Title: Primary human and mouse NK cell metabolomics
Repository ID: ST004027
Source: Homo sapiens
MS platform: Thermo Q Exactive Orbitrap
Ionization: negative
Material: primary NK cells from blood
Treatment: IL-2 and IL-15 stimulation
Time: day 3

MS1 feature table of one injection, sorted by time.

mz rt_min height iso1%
442.829 19.69 7.0e3 -
269.247 19.69 6.7e3 -
122.031 19.69 5.8e3 -
216.933 19.75 3.0e4 -
177.090 19.75 6.9e3 -
276.912 19.75 6.4e3 -
376.858 19.86 3.8e4 -
316.880 19.86 1.1e4 -
114.935 19.86 7.5e3 -
316.904 19.86 6.1e3 -
116.923 19.98 1.5e4 -
239.948 19.98 6.9e3 -
300.927 19.98 6.3e3 -
160.963 20.03 7.0e3 -
215.055 20.03 5.5e3 -
147.028 20.09 1.1e4 -
153.065 20.09 5.9e3 -
325.183 20.20 6.9e3 -
396.844 20.26 7.3e3 -
214.925 20.26 5.4e3 -
150.054 20.31 7.7e3 -
135.055 20.31 6.4e3 -
374.871 20.31 6.1e3 -
136.990 20.31 5.5e3 -
410.883 20.37 8.5e3 -
240.886 20.37 7.3e3 -
166.064 20.37 7.2e3 -
344.851 20.37 7.2e3 -
176.940 20.43 8.2e4 -
234.931 20.43 1.9e4 -
166.047 20.43 1.1e4 -
116.923 20.43 1.1e4 -
81.044 20.43 6.7e3 -
278.880 20.48 5.8e3 -
150.029 20.66 6.8e3 -
123.043 20.66 6.5e3 -
120.044 20.66 6.1e3 -
127.941 20.66 6.1e3 -
355.096 20.66 5.7e3 -
166.060 20.72 1.6e4 -
128.070 20.72 6.5e3 -
207.137 20.72 6.2e3 -
90.932 20.83 1.1e4 -
440.855 20.83 7.5e3 -
316.904 20.83 6.7e3 -
312.912 20.88 1.0e4 -
260.935 20.88 6.7e3 -
250.035 20.88 6.4e3 -
125.096 20.88 6.2e3 -
141.965 20.94 1.3e4 -
94.982 20.94 6.8e3 -
129.037 20.94 6.2e3 -
300.927 21.00 7.9e3 -
358.905 21.00 5.5e3 -
396.844 21.00 5.1e3 -
234.956 21.05 1.3e4 -
172.096 21.05 9.0e3 -
410.834 21.05 7.6e3 -
297.045 21.05 6.0e3 -
166.047 21.11 8.2e3 -
184.060 21.11 7.3e3 -
296.873 21.11 6.9e3 -
158.942 21.11 6.7e3 -
116.923 21.11 6.3e3 -
160.963 21.11 5.9e3 -
239.948 21.11 5.8e3 -
294.910 21.17 3.8e4 -
135.055 21.17 7.4e3 -
252.954 21.17 6.2e3 -
94.995 21.17 5.9e3 -
126.018 21.23 6.1e3 -
226.107 21.28 6.7e3 -
232.923 21.28 5.1e3 -
288.069 21.39 1.7e4 -
336.325 21.39 6.3e3 -
251.946 21.45 1.6e4 -
292.915 21.45 1.6e4 -
392.861 21.45 8.7e3 -
254.918 21.51 1.3e5 -
294.922 21.51 1.1e4 -
332.907 21.51 7.1e3 -
105.934 21.51 6.5e3 -
116.933 21.51 6.5e3 -
264.926 21.51 5.7e3 -
162.956 21.56 2.7e4 -
194.963 21.56 2.5e4 -
580.255 21.56 1.3e4 -
156.955 21.56 6.7e3 -
154.979 21.56 6.7e3 -
240.886 21.56 5.8e3 -
252.942 21.61 1.7e4 -
256.914 21.61 1.4e4 -
173.968 21.61 7.7e3 -
154.060 21.61 6.9e3 -
276.925 21.61 6.9e3 -
134.912 21.61 6.2e3 -
250.946 21.67 1.6e5 -
172.969 21.67 1.2e5 -
154.970 21.67 4.5e4 -
161.982 21.67 1.2e4 -
370.890 21.67 1.0e4 -
407.899 21.67 6.5e3 -
366.045 21.67 6.4e3 -
390.847 21.67 5.6e3 -
297.045 21.67 5.4e3 -
276.943 21.67 5.1e3 -
372.874 21.73 1.4e4 -
355.096 21.73 6.6e3 -
83.993 21.73 6.4e3 -
94.988 21.73 5.5e3 -
194.951 21.79 9.7e4 -
152.982 21.79 3.9e4 -
388.028 21.79 9.6e3 -
374.870 21.79 8.3e3 -
322.860 21.79 6.7e3 -
232.936 21.84 4.6e4 -
168.959 21.84 3.5e4 -
212.949 21.84 2.3e4 -
255.917 21.84 1.4e4 -
174.964 21.84 1.2e4 -
288.893 21.84 9.3e3 -
214.925 21.84 7.5e3 -
412.867 21.84 6.4e3 -
398.839 21.84 5.7e3 -
254.930 21.90 2.0e4 -
232.948 21.90 1.6e4 -
166.045 21.90 1.2e4 -
76.981 21.90 1.2e4 -
158.974 21.90 1.1e4 -
210.916 21.90 7.7e3 -
150.958 21.90 7.6e3 -
174.939 21.90 7.6e3 -
292.934 21.90 5.8e3 -
105.054 21.90 5.8e3 -
195.950 21.90 5.5e3 -
272.916 21.95 1.2e4 -
155.958 21.95 1.2e4 -
109.028 22.01 5.7e3 -
116.078 22.01 5.4e3 -
192.974 22.07 2.9e4 -
166.060 22.07 1.8e4 -
201.975 22.07 8.0e3 -
260.128 22.07 7.9e3 -
300.927 22.07 6.8e3 -
122.031 22.07 5.9e3 -
192.918 22.12 5.9e3 -
120.971 22.18 1.8e5 -
190.942 22.18 1.2e4 -
296.881 22.18 7.3e3 -
135.049 22.18 6.8e3 -
300.903 22.18 5.8e3 -
354.040 22.18 5.7e3 -
208.952 22.23 1.8e4 -
234.943 22.29 4.3e4 -
125.096 22.29 7.1e3 -
153.983 22.29 6.1e3 -
118.950 22.29 5.9e3 -
153.090 22.29 5.4e3 -
200.956 22.34 4.3e4 -
258.947 22.34 2.1e4 -
196.934 22.34 1.5e4 -
240.936 22.34 7.6e3 -
158.942 22.34 6.8e3 -
264.926 22.34 6.2e3 -
316.904 22.34 5.7e3 -
346.875 22.40 1.8e4 -
298.939 22.40 1.3e4 -
96.996 22.40 9.2e3 -
482.822 22.40 8.5e3 -
440.855 22.40 7.5e3 -
322.861 22.40 7.4e3 -
280.941 22.40 7.1e3 -
244.873 22.40 6.5e3 -
82.039 22.40 6.3e3 -
173.117 22.40 5.4e3 -
134.984 22.46 3.8e4 -
340.895 22.46 1.2e4 -
372.890 22.46 1.1e4 -
340.907 22.46 7.0e3 -
274.924 22.51 2.3e4 -
122.034 22.57 2.4e4 -
448.834 22.57 7.9e3 -
366.886 22.57 7.3e3 -
306.895 22.57 6.1e3 -
88.047 22.57 6.0e3 -
105.054 22.57 5.8e3 -
166.045 22.62 1.4e4 -
94.007 22.62 7.9e3 -
227.914 22.62 6.2e3 -
114.950 22.68 5.1e4 -
174.973 22.74 9.3e3 -
180.032 22.74 7.3e3 -
90.970 22.79 2.0e5 -
140.964 22.79 9.7e4 -
74.992 22.79 8.6e4 -
188.953 22.79 1.9e4 -
76.990 22.79 1.7e4 -
304.919 22.79 1.6e4 -
133.983 22.79 9.8e3 -
239.948 22.79 8.1e3 -
174.939 22.79 7.6e3 -
247.910 22.79 6.8e3 -
164.938 22.79 5.7e3 -
182.055 22.79 5.4e3 -
180.956 22.85 1.4e5 13
156.941 22.85 1.3e5 -
148.960 22.85 4.6e4 13
132.983 22.85 3.7e4 -
172.975 22.85 2.9e4 -
238.947 22.85 2.6e4 -
214.932 22.85 2.2e4 -
256.889 22.85 1.8e4 -
112.934 22.85 1.6e4 -
100.002 22.85 1.5e4 -
290.015 22.85 1.4e4 -
142.961 22.85 1.3e4 -
75.993 22.85 1.3e4 -
138.029 22.85 1.3e4 -
155.044 22.85 1.1e4 -
150.936 22.85 9.2e3 -
134.980 22.85 9.1e3 -
173.976 22.85 9.0e3 -
166.060 22.90 3.1e4 -
121.039 22.90 2.8e4 -
330.007 22.90 2.4e4 -
268.070 22.90 2.2e4 -
95.023 22.90 2.1e4 -
108.019 22.90 2.1e4 -
97.039 22.90 2.1e4 -
134.959 22.90 1.8e4 -
305.993 22.90 1.7e4 -
123.018 22.90 1.6e4 -
140.045 22.90 1.4e4 -
153.029 22.90 1.3e4 -
240.021 22.90 1.2e4 -
141.029 22.90 1.1e4 -
224.043 22.90 1.0e4 -
162.959 22.96 1.9e5 -
109.039 22.96 1.7e5 8
148.050 22.96 6.2e4 -
334.894 22.96 5.5e4 -
136.050 22.96 4.8e4 -
134.034 22.96 4.7e4 -
122.034 22.96 4.3e4 -
163.061 22.96 3.1e4 -
107.023 22.96 3.0e4 -
268.923 22.96 2.5e4 -
124.050 22.96 2.3e4 -
139.050 22.96 2.2e4 -
110.071 22.96 2.1e4 -
162.065 22.96 2.1e4 -
166.045 22.96 2.1e4 -
175.061 22.96 2.0e4 -
133.039 22.96 2.0e4 -
189.076 22.96 2.0e4 -
119.023 22.96 2.0e4 -
164.045 22.96 1.9e4 -
152.045 22.96 1.9e4 -
149.045 22.96 1.8e4 -
150.029 22.96 1.7e4 -
160.050 22.96 1.6e4 -
135.055 22.96 1.4e4 -
151.050 22.96 1.3e4 -
126.029 22.96 1.3e4 -
178.061 22.96 1.2e4 -
227.200 23.01 1.9e5 15
221.153 23.01 1.8e5 13
265.146 23.01 1.7e5 -
172.956 23.01 1.6e5 -
281.247 23.01 1.4e5 -
207.137 23.01 1.4e5 -
220.145 23.01 1.3e5 -
154.946 23.01 1.1e5 -
292.190 23.01 1.1e5 -
148.951 23.01 1.1e5 -
339.198 23.01 9.9e4 -
312.009 23.01 9.4e4 -
253.143 23.01 8.1e4 -
297.151 23.01 6.5e4 -
241.216 23.01 6.4e4 -
269.247 23.01 5.6e4 -
271.226 23.01 5.5e4 -
377.981 23.01 5.2e4 -
299.257 23.01 4.3e4 -
234.148 23.01 4.1e4 -
272.017 23.01 4.0e4 -
336.866 23.01 3.6e4 -
354.876 23.01 3.1e4 -
417.973 23.01 3.0e4 -
351.190 23.01 2.7e4 -
275.090 23.01 2.4e4 -
281.149 23.01 2.4e4 -
151.075 23.01 2.3e4 -
194.081 23.01 2.3e4 -
81.044 23.01 2.0e4 -
444.196 23.01 1.9e4 -
194.938 23.01 1.7e4 -
483.944 23.01 1.7e4 -
264.159 23.01 1.7e4 -
321.010 23.01 1.6e4 -
116.024 23.01 1.3e4 -
447.993 23.01 1.2e4 -
111.055 23.01 1.2e4 -
224.929 23.01 1.1e4 -
202.071 23.01 1.1e4 -
120.044 23.01 7.9e3 -
170.117 23.06 1.3e5 11
331.266 23.06 9.6e4 20
133.064 23.06 8.0e4 -
334.310 23.06 7.2e4 -
314.884 23.06 7.1e4 -
212.164 23.06 3.4e4 -
198.148 23.06 3.2e4 -
350.304 23.06 3.0e4 -
352.320 23.06 2.8e4 -
414.843 23.06 1.8e4 -
436.824 23.06 1.6e4 -
173.956 23.06 1.5e4 -
547.952 23.06 1.4e4 -
108.055 23.06 1.4e4 -
140.985 23.06 1.3e4 -
180.065 23.06 1.1e4 -
174.066 23.06 1.1e4 -
296.873 23.06 1.0e4 -
171.999 23.06 1.0e4 -
128.070 23.06 8.0e3 -
136.941 23.11 1.4e5 -
235.180 23.11 9.3e4 -
364.356 23.11 8.5e4 -
134.893 23.11 7.9e4 -
184.936 23.11 6.8e4 -
74.989 23.11 6.4e4 -
310.310 23.11 6.3e4 -
145.050 23.11 3.6e4 -
108.020 23.11 3.5e4 -
136.890 23.11 2.3e4 -
232.923 23.11 2.1e4 -
158.910 23.11 2.0e4 -
163.038 23.11 1.8e4 -
93.000 23.11 1.5e4 -
315.883 23.11 1.4e4 -
172.991 23.11 1.3e4 -
115.050 23.11 8.7e3 -
328.923 23.17 1.4e5 -
123.900 23.17 1.3e5 -
146.964 23.17 9.1e4 -
132.055 23.17 9.0e4 -
107.035 23.17 8.9e4 -
338.341 23.17 5.3e4 -
125.899 23.17 4.8e4 -
120.055 23.17 4.6e4 -
105.044 23.17 4.4e4 -
130.039 23.17 4.0e4 -
248.972 23.17 3.8e4 -
121.050 23.17 3.2e4 -
118.039 23.17 3.1e4 -
133.050 23.17 2.8e4 -
131.035 23.17 2.8e4 -
147.066 23.17 2.2e4 -
251.030 23.17 2.1e4 -
146.034 23.17 1.8e4 -
127.896 23.17 1.8e4 -
146.071 23.17 1.7e4 -
177.076 23.17 1.2e4 -
354.919 23.17 8.2e3 -
183.080 23.22 2.1e4 -
366.372 23.22 1.0e4 -
388.889 23.22 9.9e3 -
196.908 23.22 8.6e3 -
118.007 23.28 7.6e4 -
406.900 23.28 6.5e4 22
126.903 23.28 4.6e4 -
273.882 23.28 3.3e4 -
110.938 23.28 2.5e4 -
392.861 23.28 1.9e4 -
330.920 23.28 1.6e4 -
274.879 23.28 1.4e4 -
310.913 23.28 1.4e4 -
135.049 23.28 9.7e3 -
193.097 23.28 9.3e3 -
272.882 23.33 1.8e5 -
191.018 23.33 8.9e4 -
109.940 23.33 7.7e4 -
139.936 23.33 5.9e4 -
111.936 23.33 3.3e4 -
229.997 23.33 3.1e4 -
186.932 23.33 3.0e4 -
329.923 23.33 2.2e4 -
111.007 23.33 1.9e4 -
167.052 23.33 1.8e4 -
358.878 23.33 1.8e4 -
224.081 23.33 1.4e4 -
96.983 23.33 1.3e4 -
432.896 23.33 1.3e4 -
198.965 23.33 1.2e4 -
216.852 23.33 9.5e3 -
276.942 23.33 9.3e3 -
116.933 23.39 1.1e5 -
396.023 23.39 6.6e4 11
237.870 23.39 2.9e4 -
